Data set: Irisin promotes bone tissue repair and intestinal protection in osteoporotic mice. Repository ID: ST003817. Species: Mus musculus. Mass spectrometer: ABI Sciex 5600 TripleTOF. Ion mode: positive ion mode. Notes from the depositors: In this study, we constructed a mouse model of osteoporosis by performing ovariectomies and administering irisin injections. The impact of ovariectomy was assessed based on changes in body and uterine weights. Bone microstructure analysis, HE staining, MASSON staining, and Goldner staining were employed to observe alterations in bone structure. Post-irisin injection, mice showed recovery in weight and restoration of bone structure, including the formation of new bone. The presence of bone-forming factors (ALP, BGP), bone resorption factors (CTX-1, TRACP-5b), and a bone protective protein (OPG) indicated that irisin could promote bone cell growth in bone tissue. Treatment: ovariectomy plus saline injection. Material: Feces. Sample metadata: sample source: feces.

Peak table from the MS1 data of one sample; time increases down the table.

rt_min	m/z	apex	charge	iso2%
2.26	361.1972	1.1e6	-	-
2.26	363.2132	1.0e6	-	-
2.26	374.2290	9.7e5	-	-
2.26	132.0809	9.5e5	-	-
2.26	391.2434	8.6e5	-	-
2.26	99.0142	8.0e5	-	-
2.26	380.1820	7.5e5	-	-
2.26	286.1402	7.4e5	-	-
2.26	381.1528	6.8e5	-	-
2.26	221.1035	6.6e5	-	-
2.26	235.1445	6.5e5	-	-
2.26	362.1919	6.1e5	-	-
2.26	310.1402	5.9e5	-	-
2.28	138.0550	3.7e6	-	-
2.28	228.1235	2.8e6	-	-
2.28	228.1346	2.4e6	-	-
2.28	585.3751	2.1e6	1	-
2.28	314.2078	1.6e6	-	-
2.28	200.0475	1.4e6	-	-
2.28	310.1290	1.4e6	-	-
2.28	264.1597	1.2e6	-	-
2.28	337.1620	1.2e6	-	-
2.28	316.1550	1.1e6	-	-
2.28	412.2910	9.2e5	-	-
2.28	304.1769	7.7e5	-	-
2.28	139.0048	6.8e5	-	-
2.28	332.1614	6.6e5	-	-
2.28	356.2184	6.3e5	-	-
2.28	202.1804	6.0e5	-	-
2.28	78.9677	6.0e5	-	-
2.29	90.9676	3.7e6	-	-
2.29	226.1077	3.1e6	-	-
2.29	108.9779	1.6e6	-	-
2.29	207.1235	5.9e5	-	-
2.30	238.1077	4.7e6	1	-
2.30	266.1630	2.1e6	2	-
2.30	423.1981	1.5e6	-	-
2.30	251.1029	1.1e6	-	-
2.30	343.1504	8.3e5	-	-
2.30	387.1769	6.8e5	-	-
2.31	283.1756	6.1e6	1	18
2.31	300.2022	5.6e6	-	-
2.31	305.1577	4.8e6	1	-
2.31	322.2130	4.1e6	1	-
2.31	308.1973	3.0e6	-	-
2.31	263.1030	2.7e6	-	-
2.31	281.1137	2.5e6	-	-
2.31	295.1657	2.4e6	-	-
2.31	316.1873	1.7e6	-	-
2.31	296.1134	1.4e6	-	-
2.31	307.2020	1.0e6	-	-
2.31	321.1316	9.9e5	-	-
2.31	271.1785	9.8e5	-	-
2.31	328.2334	9.5e5	-	-
2.31	333.1562	7.1e5	-	-
2.31	362.1562	6.7e5	-	-
2.32	316.2125	5.3e6	1	-
2.32	323.1606	5.3e6	-	-
2.32	245.1611	2.7e6	-	-
2.32	330.2030	1.4e6	-	-
2.32	256.1183	9.8e5	-	-
2.32	258.0798	8.4e5	-	-
2.32	200.1395	7.7e5	-	-
2.32	357.2137	6.4e5	-	-
2.32	219.1132	5.9e5	-	-
2.33	290.1896	1.7e6	3	-
2.33	339.2032	6.0e5	-	-
2.35	249.1237	2.0e6	-	-
2.35	153.1024	1.1e6	-	-
2.35	252.1598	7.7e5	-	-
2.36	225.1237	5.2e6	1	-
2.36	402.2130	4.1e6	1	-
2.36	286.1767	3.2e6	1	-
2.36	300.1925	2.7e6	1	-
2.36	277.1186	1.9e6	-	-
2.36	328.1871	1.5e6	-	-
2.36	227.1505	1.3e6	-	-
2.36	319.1375	1.1e6	-	-
2.36	490.2763	8.2e5	-	-
2.36	301.1760	8.1e5	-	-
2.36	251.1394	6.3e5	-	-
2.37	207.1018	2.7e6	-	-
2.37	156.1020	1.8e6	-	-
2.37	221.1161	8.9e5	-	-
2.37	324.1643	8.8e5	-	-
2.37	314.1813	7.8e5	-	-
2.37	134.0363	7.1e5	-	-
2.37	297.1550	6.5e5	-	-
2.37	248.0920	6.4e5	-	-
2.37	273.1600	6.3e5	-	-
2.37	387.1911	6.3e5	-	-
2.37	264.6609	6.1e5	-	-
2.38	197.1286	3.0e6	-	-
2.38	288.0870	1.5e6	-	-
2.38	241.1186	1.4e6	-	-
2.38	316.2234	1.3e6	-	-
2.39	541.3387	4.2e6	1	-
2.39	285.1085	1.5e6	-	-
2.39	333.1162	1.1e6	-	-
2.39	191.0702	8.5e5	-	-
